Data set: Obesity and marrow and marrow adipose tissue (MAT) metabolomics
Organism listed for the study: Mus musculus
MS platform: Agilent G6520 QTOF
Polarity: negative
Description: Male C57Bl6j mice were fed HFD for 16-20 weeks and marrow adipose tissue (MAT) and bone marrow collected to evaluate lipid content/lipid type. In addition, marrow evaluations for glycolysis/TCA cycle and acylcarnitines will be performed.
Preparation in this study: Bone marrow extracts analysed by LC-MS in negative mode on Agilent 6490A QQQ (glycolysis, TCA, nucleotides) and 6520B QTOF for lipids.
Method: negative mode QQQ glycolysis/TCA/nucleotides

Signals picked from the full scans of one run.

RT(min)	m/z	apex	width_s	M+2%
1.96	395.270	8.6e2	11	-
1.96	901.435	7.5e2	10	-
1.97	365.153	1.6e3	7	-
1.97	767.367	1.6e3	26	-
1.97	222.953	1.6e3	15	-
1.97	616.285	1.6e3	37	-
1.97	751.358	1.5e3	20	-
1.97	821.382	1.4e3	27	-
1.97	815.396	1.3e3	35	-
1.97	737.375	1.3e3	11	-
1.97	827.413	1.2e3	9	-
1.97	430.197	1.1e3	10	-
1.97	76.972	1.0e3	12	-
1.97	127.042	9.9e2	9	-
1.97	682.341	9.3e2	12	-
1.97	704.338	9.3e2	10	-
1.97	662.332	9.2e2	12	-
1.97	137.060	8.6e2	6	-
1.97	881.419	7.9e2	12	-
1.99	725.344	1.6e3	14	-
1.99	759.358	1.6e3	28	-
1.99	723.343	1.5e3	16	-
1.99	642.307	1.5e3	27	-
1.99	582.291	1.5e3	23	-
1.99	185.085	1.4e3	6	-
1.99	799.381	1.3e3	18	-
1.99	604.277	1.2e3	13	-
1.99	859.409	1.1e3	27	-
1.99	744.361	1.1e3	13	-
1.99	468.224	1.0e3	18	-
1.99	718.348	1.0e3	21	-
1.99	432.228	9.8e2	10	-
1.99	97.067	9.4e2	10	-
1.99	684.327	9.1e2	10	-
1.99	125.099	7.6e2	10	-
2.00	721.341	1.6e3	15	-
2.00	317.160	1.6e3	9	-
2.00	186.975	1.4e3	14	-
2.00	779.363	1.3e3	11	-
2.00	273.137	1.2e3	14	-
2.00	139.078	1.2e3	11	-
2.00	281.251	1.1e3	18	-
2.00	239.067	1.1e3	10	-
2.00	57.036	1.1e3	14	-
2.00	770.388	1.0e3	13	-
2.00	418.225	9.7e2	9	-
2.00	165.047	8.4e2	8	-
2.00	652.315	7.7e2	11	-
2.02	169.089	1.5e3	12	-
2.02	377.187	1.3e3	13	-
2.02	269.140	1.3e3	10	-
2.02	506.256	1.2e3	8	-
2.02	626.311	1.0e3	22	-
2.02	255.127	9.9e2	6	-
2.02	119.023	9.9e2	6	-
2.02	199.100	9.3e2	8	-
2.02	708.333	7.9e2	8	-
2.04	271.122	1.4e3	9	-
2.04	393.191	1.3e3	5	-
2.04	153.094	1.2e3	10	-
2.04	111.046	1.1e3	12	-
2.04	243.128	9.9e2	11	-
2.04	137.097	9.8e2	9	-
2.04	626.301	9.7e2	14	-
2.04	137.063	9.0e2	10	-
2.04	90.987	8.7e2	9	-
2.04	454.198	8.1e2	11	-
2.05	241.112	1.6e3	14	-
2.05	359.180	1.6e3	6	-
2.05	355.159	1.6e3	8	-
2.05	700.338	9.7e2	10	-
2.05	141.019	9.0e2	5	-
2.07	99.047	1.0e3	16	-
2.09	165.042	9.1e2	7	-
2.10	530.246	1.5e3	18	-
2.10	332.920	1.4e3	4	-
2.10	201.805	1.3e3	13	-
2.12	707.328	1.4e3	8	-
2.12	660.306	1.4e3	10	-
2.12	695.326	1.3e3	10	-
2.12	198.957	1.2e3	7	-
2.12	272.797	1.2e3	10	-
2.12	753.365	1.1e3	6	-
2.12	648.292	1.1e3	9	-
2.12	674.314	1.1e3	11	-
2.12	590.271	9.3e2	14	-
2.12	572.257	8.9e2	13	-
2.12	562.595	8.6e2	4	-
2.14	359.135	1.5e3	9	-
2.14	311.129	1.5e3	11	-
2.14	257.821	1.4e3	7	-
2.14	556.262	1.1e3	9	-
2.14	210.846	1.0e3	4	-
2.14	195.040	9.6e2	16	-
2.14	196.906	8.2e2	13	-
2.14	466.218	8.0e2	5	-
2.14	694.318	8.0e2	11	-
2.14	510.235	7.7e2	7	-
2.14	208.849	7.6e2	12	-
2.15	514.244	1.5e3	9	-
2.15	360.151	1.5e3	6	-
2.15	390.136	1.4e3	8	-
2.15	328.760	1.3e3	9	-
2.15	284.777	1.2e3	12	-
2.15	540.246	1.0e3	9	-
2.15	534.235	8.5e2	7	-
2.17	475.209	1.6e3	15	-
2.17	325.023	1.6e3	15	-
2.17	288.072	1.4e3	19	-
2.17	246.060	1.3e3	18	-
2.17	430.189	1.2e3	17	-
2.17	620.281	1.2e3	6	-
2.17	416.172	1.2e3	8	-
2.17	384.147	9.5e2	6	-
2.17	138.894	9.3e2	18	-
2.17	299.114	8.2e2	5	-
2.19	316.069	1.4e3	14	-
2.19	323.116	9.2e2	9	-
2.19	400.159	8.7e2	13	-
2.20	330.099	1.5e3	13	-
2.20	283.103	1.1e3	8	-
2.20	347.165	9.1e2	7	-
2.20	327.019	8.1e2	11	-
2.22	484.223	1.4e3	11	-
2.22	428.181	1.4e3	15	-
2.22	309.112	1.3e3	16	-
2.22	297.117	1.2e3	8	-
2.22	210.939	9.2e2	5	-
2.22	108.903	8.3e2	15	-
2.24	551.249	1.1e3	6	-
2.24	138.892	1.1e3	17	-
2.24	370.137	1.0e3	6	-
2.24	562.247	8.9e2	6	-
2.25	377.102	9.3e2	7	-
2.25	356.146	8.5e2	19	-
2.25	154.876	8.1e2	9	-
2.27	341.131	1.4e3	5	-
2.30	311.135	1.3e3	6	-
2.30	119.036	8.1e2	13	-
2.34	216.856	9.7e2	9	-
2.35	739.467	1.1e3	6	-
2.37	584.318	1.1e3	11	-
2.39	449.222	1.4e3	10	-
2.39	339.124	1.3e3	8	-
2.39	550.247	1.2e3	8	-
2.40	546.246	1.7e3	30	-
2.40	558.255	1.7e3	9	-
2.40	809.381	1.6e3	5	-
2.40	825.388	1.6e3	5	-
2.40	283.104	1.6e3	6	-
2.40	738.333	1.5e3	5	-
2.40	879.424	1.5e3	6	-
2.40	748.354	1.4e3	7	-
2.40	656.315	1.4e3	4	-
2.40	253.089	1.3e3	21	-
2.40	712.335	1.3e3	6	-
2.40	674.327	1.2e3	8	-
2.40	849.412	1.2e3	4	-
2.40	800.379	1.2e3	6	-
2.40	230.990	1.0e3	18	-
2.40	582.283	9.4e2	7	-
2.42	871.404	1.5e3	4	-
2.42	474.217	1.5e3	12	-
2.42	851.398	1.4e3	6	-
2.42	155.073	1.3e3	8	-
2.42	881.423	1.3e3	6	-
2.42	859.417	1.3e3	3	-
2.42	166.838	1.3e3	7	-
2.42	843.399	1.3e3	6	-
2.42	897.428	1.2e3	5	-
2.42	829.384	1.1e3	4	-
2.42	57.036	1.0e3	8	-
2.42	913.432	1.0e3	4	-
2.42	640.323	9.8e2	12	-
2.44	172.841	1.7e3	8	-
2.44	169.836	1.6e3	7	-
2.44	174.841	1.5e3	11	-
2.44	201.805	1.2e3	5	-
2.45	171.834	7.8e2	6	-
2.47	157.126	9.6e2	39	-
2.49	329.927	1.0e3	7	-
2.49	994.946	9.1e2	7	-
2.52	894.950	1.2e3	8	-
2.52	173.959	9.5e2	28	-
2.52	299.203	8.6e2	57	-
2.52	195.034	7.8e2	43	-
2.54	844.953	1.1e3	12	-
2.55	325.190	1.1e3	7	-
2.55	259.925	1.0e3	12	-
2.57	276.938	1.1e3	14	-
2.57	260.922	7.9e2	36	-
2.59	257.929	1.4e3	38	-
2.59	263.060	1.2e3	12	-
2.60	241.219	1.5e3	35	-
2.60	311.170	1.2e3	9	-
2.60	430.979	1.2e3	13	-
2.62	273.886	9.7e2	15	-
2.64	313.912	1.3e3	54	-
2.64	230.988	1.3e3	23	-
2.64	461.274	1.2e3	5	-
